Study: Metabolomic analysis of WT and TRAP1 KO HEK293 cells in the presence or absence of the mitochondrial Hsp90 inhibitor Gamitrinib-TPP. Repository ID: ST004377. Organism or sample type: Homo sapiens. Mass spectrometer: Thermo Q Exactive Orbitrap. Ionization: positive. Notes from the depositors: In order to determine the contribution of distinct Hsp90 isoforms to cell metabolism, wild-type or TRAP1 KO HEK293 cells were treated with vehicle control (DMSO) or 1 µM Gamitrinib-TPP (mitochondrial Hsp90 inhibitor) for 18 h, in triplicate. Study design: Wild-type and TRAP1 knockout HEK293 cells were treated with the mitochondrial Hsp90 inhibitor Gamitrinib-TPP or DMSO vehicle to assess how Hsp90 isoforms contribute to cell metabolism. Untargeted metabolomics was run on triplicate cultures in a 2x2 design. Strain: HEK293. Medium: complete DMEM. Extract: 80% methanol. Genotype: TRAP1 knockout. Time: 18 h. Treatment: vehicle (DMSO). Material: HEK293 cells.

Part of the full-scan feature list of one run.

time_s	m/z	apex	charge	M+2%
1044	464.005	1.9e4	-	-
1045	366.041	2.6e5	1	-
1045	464.018	8.4e4	1	-
1045	382.014	3.4e4	-	-
1045	486.000	3.1e4	-	-
1045	117.102	2.1e4	-	-
1045	258.061	1.5e4	-	-
1046	304.066	8.9e4	1	-
1046	276.071	3.0e4	-	-
1046	339.103	2.8e4	-	-
1046	410.005	2.8e4	-	-
1046	549.981	2.2e4	-	-
1046	286.056	2.2e4	-	-
1046	541.996	2.1e4	-	-
1046	687.110	2.1e4	-	-
1046	581.975	2.1e4	-	-
1046	107.070	1.7e4	-	-
1046	212.055	1.6e4	-	-
1046	114.095	1.5e4	-	-
1048	360.033	1.5e5	1	-
1048	665.128	4.2e4	-	-
1048	124.076	2.7e4	-	-
1048	194.045	2.6e4	-	-
1048	304.175	2.4e4	-	-
1048	275.258	1.5e4	-	-
1049	189.135	2.1e5	1	-
1049	136.089	2.6e4	-	-
1050	131.118	2.0e4	-	-
1050	403.997	1.6e4	-	-
1059	402.875	2.6e4	-	-
1059	100.051	1.9e4	-	-
1059	164.107	1.8e4	-	-
1061	104.107	1.8e4	-	-
1061	316.866	1.5e4	-	-
1063	309.095	1.8e4	-	-
1067	287.948	2.2e4	-	-
1067	367.911	1.7e4	-	-
1069	242.907	5.1e4	-	-
1069	418.863	1.5e4	-	-
1070	142.123	5.4e4	-	-
1070	320.884	2.0e4	-	-
1071	356.858	1.4e4	-	-
1073	220.925	1.9e5	-	-
1073	246.922	4.6e4	-	-
1073	246.933	2.9e4	-	-
1075	135.102	3.9e4	-	-
1077	164.136	3.0e4	-	-
1078	382.866	1.5e4	-	-
1079	320.218	1.7e5	1	-
1079	377.925	2.2e4	-	-
1081	121.086	2.0e4	-	-
1082	222.005	2.8e4	-	-
1082	143.118	1.8e4	-	-
1082	153.066	1.5e4	-	-
1083	346.881	2.5e4	-	-
1083	368.906	1.8e4	-	-
1084	324.899	2.3e4	-	-
1084	353.926	1.9e4	-	-
1086	88.112	1.6e5	-	-
1090	454.869	8.1e4	-	-
1091	204.923	2.2e4	-	-
1091	337.934	1.6e4	-	-
1094	427.932	2.3e4	-	-
1096	355.944	2.0e4	-	-
1096	380.894	1.9e4	-	-
1098	78.956	1.8e4	-	-
1100	193.095	1.7e4	-	-
1102	298.903	4.0e4	-	-
1102	153.066	1.5e4	-	-
1104	158.118	2.6e4	-	-
1104	389.977	2.1e4	-	-
1104	250.051	1.7e4	-	-
1104	407.933	1.5e4	-	-
1106	456.858	2.7e4	-	-
1106	109.076	2.2e4	-	-
1107	299.978	2.1e4	-	-
1111	331.944	3.1e4	-	-
1111	103.131	2.0e4	-	-
1112	151.087	2.5e4	-	-
1114	261.121	3.4e4	-	-
1115	370.982	3.9e4	-	-
1115	468.854	2.2e4	-	-
1115	125.096	1.4e4	-	-
1116	234.077	8.8e4	-	-
1116	400.887	4.4e4	-	-
1116	414.877	3.3e4	-	-
1116	311.945	2.6e4	-	-
1118	321.914	3.5e4	-	-
1118	424.858	3.1e4	-	-
1119	432.888	5.3e4	-	-
1119	453.881	3.1e4	-	-
1119	338.884	2.1e4	-	-
1119	532.847	2.1e4	-	-
1119	412.888	1.7e4	-	-
1120	130.123	2.3e4	-	-
1120	334.961	2.0e4	-	-
1120	143.107	1.6e4	-	-
1122	275.978	8.3e4	-	-
1122	239.027	2.2e4	-	-
1123	90.091	6.9e4	-	-
